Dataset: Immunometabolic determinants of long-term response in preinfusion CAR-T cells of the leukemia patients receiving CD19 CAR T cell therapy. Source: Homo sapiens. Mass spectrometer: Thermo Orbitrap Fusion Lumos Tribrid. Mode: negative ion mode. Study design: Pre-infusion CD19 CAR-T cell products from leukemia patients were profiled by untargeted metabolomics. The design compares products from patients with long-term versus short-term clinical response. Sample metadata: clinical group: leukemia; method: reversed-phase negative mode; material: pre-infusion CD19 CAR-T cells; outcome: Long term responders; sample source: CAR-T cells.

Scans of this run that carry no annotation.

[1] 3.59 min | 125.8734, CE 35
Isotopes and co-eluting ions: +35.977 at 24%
strong (>30%): 125.873 126.030 126.019
medium (5-30%): 125.035

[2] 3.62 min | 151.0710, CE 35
strong (>30%): 88.067 106.077 86.051
medium (5-30%): 151.070
weak (<5%): 107.050 109.041 82.029 98.131 107.045

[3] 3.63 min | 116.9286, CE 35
strong (>30%): 100.925
medium (5-30%): 73.029

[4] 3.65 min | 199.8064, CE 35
strong (>30%): 162.839 164.836 199.804
medium (5-30%): 109.903 93.909 114.951 115.951 98.956 142.946 137.899 143.946 103.920 161.897 59.013 110.910 114.955
weak (<5%): 66.994 52.959

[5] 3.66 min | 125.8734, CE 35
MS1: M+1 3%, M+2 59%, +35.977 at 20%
strong (>30%): 125.873
medium (5-30%): 66.990 55.994

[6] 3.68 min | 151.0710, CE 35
strong (>30%): 88.067 106.077 151.070 86.051
weak (<5%): 88.988 109.040 123.056 90.115 102.848 70.024

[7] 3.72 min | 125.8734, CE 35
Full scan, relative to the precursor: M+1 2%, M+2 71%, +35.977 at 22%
strong (>30%): 125.873 64.019 55.019
medium (5-30%): 54.004 97.952

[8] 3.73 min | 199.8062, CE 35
strong (>30%): 162.838 164.835 199.804 109.903
medium (5-30%): 93.909 114.951 115.951 137.898 143.946 142.946 98.956 110.910 99.956 143.909 170.940 180.038 119.858 109.907 99.851 120.098

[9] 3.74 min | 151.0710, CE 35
strong (>30%): 106.077 88.067 86.051 151.070
weak (<5%): 88.988 107.050 109.040 76.913 50.072 101.957 96.931 50.923

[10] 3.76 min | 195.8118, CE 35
strong (>30%): 160.842 195.811
medium (5-30%): 113.021
weak (<5%): 89.021 114.027 88.015 112.015

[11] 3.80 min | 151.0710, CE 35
strong (>30%): 88.067 106.077 86.051 151.070
weak (<5%): 78.985 66.980

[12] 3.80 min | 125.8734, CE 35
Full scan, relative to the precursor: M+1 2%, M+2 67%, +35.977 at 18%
strong (>30%): 125.873
medium (5-30%): 72.960 101.951

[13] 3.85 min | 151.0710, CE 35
strong (>30%): 88.067 106.077 86.051 151.070
weak (<5%): 123.056 88.988 82.029 123.045 107.050

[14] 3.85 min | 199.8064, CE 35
strong (>30%): 164.835 162.838 199.804
medium (5-30%): 109.903 93.909 114.951 115.951 142.946 110.910 98.956 143.946 99.956 59.013 144.967 197.236 132.953 79.067

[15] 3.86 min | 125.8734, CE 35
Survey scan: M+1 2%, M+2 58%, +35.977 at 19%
strong (>30%): 125.873
medium (5-30%): 88.950 69.882

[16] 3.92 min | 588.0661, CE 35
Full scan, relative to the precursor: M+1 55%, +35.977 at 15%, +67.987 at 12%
strong (>30%): 588.065 452.027 315.988 219.967
medium (5-30%): 135.031 257.982 223.963 356.004 289.973 206.960 394.019 337.995 230.959 323.008 393.014 186.969 444.510 282.084 250.220 324.987 280.766 428.093 519.157 213.234 156.026

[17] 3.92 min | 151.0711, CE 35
strong (>30%): 88.067 106.077 86.051 151.070
weak (<5%): 133.060 82.029 88.988 52.962 87.966 109.041 104.095

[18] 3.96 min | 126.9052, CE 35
strong (>30%): 126.905
medium (5-30%): 83.050
weak (<5%): 80.917 85.029

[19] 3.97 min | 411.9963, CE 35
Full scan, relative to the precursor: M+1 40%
strong (>30%): 135.031 190.966
medium (5-30%): 234.956 117.936 231.967 206.960 217.951 366.998 247.963 303.990 189.959 179.936 368.007 411.995 223.889 207.968

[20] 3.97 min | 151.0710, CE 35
strong (>30%): 88.067 106.077 86.051 151.070
weak (<5%): 109.040 123.056 133.060 136.059 107.050 113.985 115.902

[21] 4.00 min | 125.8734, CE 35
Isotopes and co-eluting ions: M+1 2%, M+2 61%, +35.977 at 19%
strong (>30%): 125.873 58.058

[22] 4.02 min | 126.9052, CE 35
strong (>30%): 126.905
medium (5-30%): 83.050
weak (<5%): 55.019 110.133 115.866 56.025

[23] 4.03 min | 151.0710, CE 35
strong (>30%): 88.067 106.077 86.051 151.070
weak (<5%): 109.040 118.899 133.060 68.014 80.954

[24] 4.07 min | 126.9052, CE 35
strong (>30%): 126.904
medium (5-30%): 83.050
weak (<5%): 55.019 101.925 123.096 102.960 102.937

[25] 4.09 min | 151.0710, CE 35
strong (>30%): 88.067 106.077 151.070
medium (5-30%): 86.051
weak (<5%): 107.050 88.988 82.029

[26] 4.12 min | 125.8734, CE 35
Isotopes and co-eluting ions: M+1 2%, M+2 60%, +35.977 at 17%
strong (>30%): 125.873
medium (5-30%): 63.929

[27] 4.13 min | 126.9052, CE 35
strong (>30%): 126.905
medium (5-30%): 83.050
weak (<5%): 55.019 67.985

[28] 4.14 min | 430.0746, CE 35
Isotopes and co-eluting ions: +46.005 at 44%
strong (>30%): 266.007 220.001 126.936
medium (5-30%): 222.017 238.012 127.944 82.946 176.012 217.986 173.996 221.009
weak (<5%): 340.079 384.069 89.941 402.084 189.991 87.925 310.021 192.007 98.941

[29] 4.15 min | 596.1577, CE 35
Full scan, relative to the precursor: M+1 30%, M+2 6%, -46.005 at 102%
strong (>30%): 386.083 266.007
medium (5-30%): 220.001 222.017 126.936 238.012 384.068 176.012
weak (<5%): 82.946 127.944 340.078 325.067 217.986 369.056 254.007 173.996

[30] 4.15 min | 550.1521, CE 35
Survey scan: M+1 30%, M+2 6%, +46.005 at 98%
strong (>30%): 386.083
medium (5-30%): 220.001 126.936
weak (<5%): 384.068 325.067 254.007 238.012 173.996 176.012 369.057 340.078 217.986 82.946 165.074 127.944 233.009

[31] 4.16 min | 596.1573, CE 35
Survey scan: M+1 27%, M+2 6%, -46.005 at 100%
strong (>30%): 387.086 386.084 266.007
medium (5-30%): 220.001 267.010 126.936 221.004 222.017 238.012 176.011 127.943 217.985
weak (<5%): 173.995 259.270 82.946 196.988 369.057 351.741 469.805 239.016 325.757 334.917 325.066

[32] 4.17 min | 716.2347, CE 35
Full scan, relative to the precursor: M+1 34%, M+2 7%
strong (>30%): 387.090 386.087
medium (5-30%): 220.003 126.937
weak (<5%): 369.060 325.070 507.167 238.014 387.059 385.073 254.009 370.062 127.945 217.987 173.997 384.070 82.947 176.013

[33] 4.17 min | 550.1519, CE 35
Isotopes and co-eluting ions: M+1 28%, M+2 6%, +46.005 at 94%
strong (>30%): 387.086 386.084
medium (5-30%): 221.009 165.074 126.936 220.001 403.086 310.021 292.010 127.944 385.072
weak (<5%): 415.110 173.996 254.006 82.946 295.032 217.986 341.080 351.210 370.061 238.012 508.469 293.018 246.005 306.325 247.012 114.934

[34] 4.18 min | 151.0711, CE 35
strong (>30%): 88.067 106.077 151.070
medium (5-30%): 86.051
weak (<5%): 130.995 133.060 109.040 123.056 108.021

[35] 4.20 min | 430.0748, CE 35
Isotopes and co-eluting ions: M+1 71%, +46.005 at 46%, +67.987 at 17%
strong (>30%): 266.007 220.001 126.936 222.017 238.012
medium (5-30%): 127.944 82.946 176.012 217.986 384.070 89.941
weak (<5%): 173.996 340.079 221.010 87.925 189.991 192.990 402.079 192.007 82.932 248.980

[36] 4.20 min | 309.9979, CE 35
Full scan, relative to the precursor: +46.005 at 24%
strong (>30%): 101.941 145.930
weak (<5%): 220.005 274.860 126.947 106.943 221.008 76.078 149.820 172.967

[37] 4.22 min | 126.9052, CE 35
strong (>30%): 126.905
weak (<5%): 83.050 76.097 82.098 70.982

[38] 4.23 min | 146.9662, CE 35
strong (>30%): 61.988
medium (5-30%): 58.959 102.948
weak (<5%): 56.943 59.014 100.933

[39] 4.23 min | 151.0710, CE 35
strong (>30%): 88.067 106.077 86.051 151.070
weak (<5%): 82.030 133.060 107.050 109.040 81.046 123.045

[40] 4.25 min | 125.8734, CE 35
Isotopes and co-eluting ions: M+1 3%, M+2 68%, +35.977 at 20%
strong (>30%): 125.873
medium (5-30%): 64.019 102.050 65.055 101.911

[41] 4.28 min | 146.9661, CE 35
strong (>30%): 61.988
medium (5-30%): 58.959 102.948 56.943 59.013
weak (<5%): 100.933 89.024 68.995 100.926 130.939

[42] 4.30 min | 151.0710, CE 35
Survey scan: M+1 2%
strong (>30%): 88.067 106.077 86.051
medium (5-30%): 151.070
weak (<5%): 107.050 81.045 131.133 123.056 84.992

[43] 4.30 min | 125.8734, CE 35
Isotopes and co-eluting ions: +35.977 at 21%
strong (>30%): 65.998 125.873
medium (5-30%): 53.009 98.870 50.931

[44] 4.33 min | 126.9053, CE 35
strong (>30%): 126.905
medium (5-30%): 80.917
weak (<5%): 72.908 114.851 83.050 55.019 62.023 105.031

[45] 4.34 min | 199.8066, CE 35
strong (>30%): 162.839 164.836 199.804
medium (5-30%): 109.903 137.899 114.951 93.909 59.014 135.045 183.973 85.957 106.016

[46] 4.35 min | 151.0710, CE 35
strong (>30%): 88.067 106.077 151.070 86.051
weak (<5%): 109.041 133.060 78.996

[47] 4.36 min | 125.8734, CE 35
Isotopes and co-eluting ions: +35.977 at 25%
strong (>30%): 125.873
medium (5-30%): 103.055

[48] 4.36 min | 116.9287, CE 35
strong (>30%): 100.925
medium (5-30%): 73.029
weak (<5%): 59.013 74.024

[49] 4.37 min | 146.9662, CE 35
strong (>30%): 61.988
medium (5-30%): 58.959 56.943 102.949
weak (<5%): 59.014 100.926 68.995 100.933

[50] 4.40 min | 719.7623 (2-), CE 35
strong (>30%): 719.760
medium (5-30%): 128.035 710.754 185.056 291.097 711.257
weak (<5%): 178.288 178.298 1001.368 557.220 239.067 606.205 127.051 686.265 167.046 124.040 371.156 247.108 701.747 314.099 617.706 539.209 402.131 509.185 141.066 983.356 184.073 292.099

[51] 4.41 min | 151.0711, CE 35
strong (>30%): 88.067 106.077 151.070 86.051
weak (<5%): 107.050 130.995 82.030 77.954
